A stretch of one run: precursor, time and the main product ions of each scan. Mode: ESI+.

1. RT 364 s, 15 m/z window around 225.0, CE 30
very strong, > 70 %: [90.977	225.043]
strong, 30–70 %: [224.128]
medium, 10–30 %: [57.071	58.066	62.061	69.070	71.086	79.055	81.070	84.960	93.070	95.050	95.086	109.101	121.065	121.101	141.000	165.054	215.040	219.047	223.062]

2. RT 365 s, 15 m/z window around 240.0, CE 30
very strong, > 70 %: [226.893	237.079]
strong, 30–70 %: [57.071	69.070	81.070	95.086	235.169]
medium, 10–30 %: [58.066	67.055	71.086	83.086	89.060	91.058	107.086	109.101	121.101	123.117	208.883	218.868	223.063	237.147	238.080]

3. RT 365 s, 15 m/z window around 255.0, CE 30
very strong, > 70 %: [57.071]
strong, 30–70 %: [51.941	69.071	71.086	81.070	83.086	88.076	93.037	95.086	102.092	109.101	209.117	249.186]
medium, 10–30 %: [55.055	67.055	93.070	97.102	98.984	107.086	121.101	218.868	254.115]

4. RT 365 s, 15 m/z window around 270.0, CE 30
very strong, > 70 %: [57.071	95.086	218.868]
strong, 30–70 %: [51.941	67.055	69.071	71.086	81.070	83.086	88.076	109.101	121.101	123.117	182.096]
medium, 10–30 %: [55.055	85.102	93.037	97.101	106.086	135.116	236.878	270.278]

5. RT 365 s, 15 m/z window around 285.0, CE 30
very strong, > 70 %: [69.071	282.279]
strong, 30–70 %: [55.055	57.071	71.086	81.070	83.086	95.086	97.102	109.101	218.868	283.260]
medium, 10–30 %: [67.055	93.037	107.086	121.101	123.117	135.117	149.023	149.132	247.242	265.252]

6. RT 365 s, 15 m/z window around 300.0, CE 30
very strong, > 70 %: [299.061]
strong, 30–70 %: [93.037	95.086	109.101	123.117]
medium, 10–30 %: [55.055	57.071	67.055	69.071	75.027	81.070	83.086	93.070	107.086	121.101	133.101	135.117	149.132	218.868	257.226	283.030	300.062]

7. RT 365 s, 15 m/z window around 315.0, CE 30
very strong, > 70 %: [93.037	313.273]
strong, 30–70 %: [57.071	71.086	77.042	91.058]
medium, 10–30 %: [55.055	57.034	67.055	69.071	75.027	79.022	81.070	83.086	85.102	95.086	97.102	105.074	109.102	209.117	237.112	314.277]

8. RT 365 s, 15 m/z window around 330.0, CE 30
very strong, > 70 %: [93.037]
strong, 30–70 %: [75.027	325.292]
medium, 10–30 %: [326.295]
weak, ≤ 10 %: [94.036	95.034]

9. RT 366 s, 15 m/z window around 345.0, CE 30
very strong, > 70 %: [93.037	329.323]
strong, 30–70 %: [75.027	77.042	91.058]
medium, 10–30 %: [59.032	61.011	69.071	73.047	79.022	105.073	323.276	330.326	343.338]
weak, ≤ 10 %: [57.071	67.055	71.086	81.070	83.086	95.086	97.102	341.285]

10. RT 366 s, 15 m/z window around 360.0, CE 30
very strong, > 70 %: [93.037	353.266]
strong, 30–70 %: [266.982]
medium, 10–30 %: [57.071	69.071	75.027	81.070	83.086	95.086	107.053	109.102	323.276	354.269]
weak, ≤ 10 %: [55.055	67.055	97.102	123.117	159.013	267.983	324.278	345.317	355.302]

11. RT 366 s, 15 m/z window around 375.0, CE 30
very strong, > 70 %: [93.037]
strong, 30–70 %: [57.071	75.027	91.058	95.086	363.307]
medium, 10–30 %: [55.055	67.055	69.071	71.086	77.042	81.070	83.086	89.060	95.016	97.101	107.086	109.101	123.117	266.982	364.310	368.334]

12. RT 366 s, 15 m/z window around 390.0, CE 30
very strong, > 70 %: [149.023]
strong, 30–70 %: [57.071	69.071	71.086	81.070	83.086	89.060	93.037	95.086	109.101	123.117	167.055	169.035	195.122	385.335]
medium, 10–30 %: [55.055	67.055	97.102	107.052	167.034	197.201	386.338]

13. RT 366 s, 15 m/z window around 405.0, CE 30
very strong, > 70 %: [89.060	195.123]
strong, 30–70 %: [57.071	69.071	81.070	93.037	95.086	107.053	109.101	123.117	171.014	403.278]
medium, 10–30 %: [55.055	67.055	71.086	75.027	83.086	97.102	121.102	133.086	167.055	405.337]

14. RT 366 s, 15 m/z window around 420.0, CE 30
very strong, > 70 %: [57.071	71.086	85.102	93.037	119.086	149.023]
strong, 30–70 %: [69.071	81.070	83.086	89.060	95.086	109.101	171.014	178.032	182.951	185.029	239.148	413.323]
medium, 10–30 %: [75.027	97.102	121.029	123.117]

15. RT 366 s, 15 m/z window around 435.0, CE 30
very strong, > 70 %: [89.060	164.984	192.979	239.149	313.274	435.344]
strong, 30–70 %: [57.071	69.071	71.086	81.070	93.037	95.086	109.101	123.117	133.086	185.030	329.176	385.203	431.209]
medium, 10–30 %: [83.086	90.977	171.014]

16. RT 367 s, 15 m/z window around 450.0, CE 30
very strong, > 70 %: [428.134	445.160]
strong, 30–70 %: [89.060	239.149]
medium, 10–30 %: [98.061	133.086	154.050	410.123	429.136	446.163]
weak, ≤ 10 %: [57.071	58.066	71.086	93.037	95.086	109.101	201.055	267.065	321.076	339.086	430.139	435.369]

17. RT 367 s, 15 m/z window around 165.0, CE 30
very strong, > 70 %: [90.948	104.964	109.065	122.974	132.959	161.096	163.039]
strong, 30–70 %: [51.941	72.045	72.938	81.070	89.071	95.086	105.070	107.086	108.958	119.951	123.080	149.023	150.969	158.154	163.112]

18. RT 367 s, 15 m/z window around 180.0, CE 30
very strong, > 70 %: [95.086	123.081	132.959	159.013]
strong, 30–70 %: [51.941	69.071	81.070	93.070	102.948	105.034	105.070	107.086	119.951	121.101	131.085	133.101	149.023	150.951	161.096	163.977	177.164	177.956]

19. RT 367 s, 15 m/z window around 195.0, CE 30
very strong, > 70 %: [69.071	74.097	89.060]
strong, 30–70 %: [55.055	57.071	67.055	81.070	83.086	93.070	95.086	105.070	107.086	109.101	119.086	121.101	123.080	135.044	135.117	139.112	145.101	194.117	195.174]

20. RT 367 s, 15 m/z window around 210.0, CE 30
very strong, > 70 %: [95.086	141.000	149.023	202.964]
strong, 30–70 %: [55.055	57.071	69.071	81.070	93.070	95.050	107.086	109.101	119.086	121.101	133.101	158.027	159.117	177.956	186.969	201.024	209.116	209.153]

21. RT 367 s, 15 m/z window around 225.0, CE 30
very strong, > 70 %: [225.043]
strong, 30–70 %: [57.071	90.977	93.070	95.049	95.086	224.128]
medium, 10–30 %: [53.039	58.066	67.055	69.071	79.055	81.070	83.086	107.086	109.101	121.101	123.081	141.000	165.054	215.040	219.046]

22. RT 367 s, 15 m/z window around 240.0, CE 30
very strong, > 70 %: [57.071]
strong, 30–70 %: [71.086	81.070	85.102	95.086]
medium, 10–30 %: [55.055	67.055	69.071	83.086	97.101	109.101	123.117	226.893	235.169	237.079]
weak, ≤ 10 %: [58.066	89.060	107.086	121.101	208.883	223.063	238.080]

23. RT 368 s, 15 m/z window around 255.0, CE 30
very strong, > 70 %: [57.071	255.210]
strong, 30–70 %: [55.055	69.071	71.086	81.070	83.086	95.086	109.101	123.117]
medium, 10–30 %: [51.941	67.055	85.102	88.076	93.070	97.102	107.086	121.101	133.101	209.117	218.868	249.185]

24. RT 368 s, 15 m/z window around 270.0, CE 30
very strong, > 70 %: [57.071	95.086]
strong, 30–70 %: [55.055	69.071	71.086	81.070	83.086	97.102	109.102	218.868	270.279]
medium, 10–30 %: [51.941	67.055	85.102	88.076	93.037	93.070	107.086	121.101	123.117	135.117	182.096]

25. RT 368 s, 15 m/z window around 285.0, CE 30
very strong, > 70 %: [282.279]
strong, 30–70 %: [55.055	57.071	69.071	81.070	83.086	95.086	97.102	109.101]
medium, 10–30 %: [67.055	71.086	93.070	97.065	107.086	111.117	121.101	135.117	149.132	218.868	247.242	265.252	283.262]

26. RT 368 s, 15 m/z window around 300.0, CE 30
very strong, > 70 %: [123.117]
strong, 30–70 %: [81.070	95.086	107.086	109.101	121.101	133.101	135.117	255.210	300.208]
medium, 10–30 %: [93.070	105.070	119.086	145.101	149.132	157.101	159.117	161.133	173.133	201.164	257.226	299.061]

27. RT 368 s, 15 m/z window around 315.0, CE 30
very strong, > 70 %: [313.273]
strong, 30–70 %: [57.071]
medium, 10–30 %: [57.034	71.086	81.070	85.102	95.086	314.277]
weak, ≤ 10 %: [55.055	67.055	69.071	77.042	83.086	91.058	93.037	97.102	109.101	123.117	257.247	315.281]

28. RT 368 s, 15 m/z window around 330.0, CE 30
very strong, > 70 %: [93.037]
strong, 30–70 %: [75.027	325.292]
medium, 10–30 %: [57.071	313.273	326.295]
weak, ≤ 10 %: [67.055	69.071	71.086	81.070	83.086	85.102	94.036	95.034	95.086	97.102	109.102	239.237	327.295]

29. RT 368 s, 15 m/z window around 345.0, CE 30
very strong, > 70 %: [93.037	329.323]
strong, 30–70 %: [75.027	77.042	91.058]
medium, 10–30 %: [59.032	61.011	73.047	79.021	97.102	105.073	323.276	330.326]
weak, ≤ 10 %: [57.071	69.071	71.086	83.086	95.086	119.089	133.104	341.284	343.338]

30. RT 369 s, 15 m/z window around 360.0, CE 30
very strong, > 70 %: [353.266]
medium, 10–30 %: [93.037	354.269]
weak, ≤ 10 %: [57.071	75.027	81.070	83.086	90.977	95.086	107.052	109.101	266.982	323.275	324.273	355.271]

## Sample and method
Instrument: Thermo Q Exactive Orbitrap
Material: small molecule standard mixes
Run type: standard
Method: positive ion mode, C18 reversed phase
Sample: chromatography: Reversed phase; Thermo Hypersil GOLD aQ C18 (100 x 2.1mm,1.9um); pulldowngroup: standards; sample source: standards (STD)
Study: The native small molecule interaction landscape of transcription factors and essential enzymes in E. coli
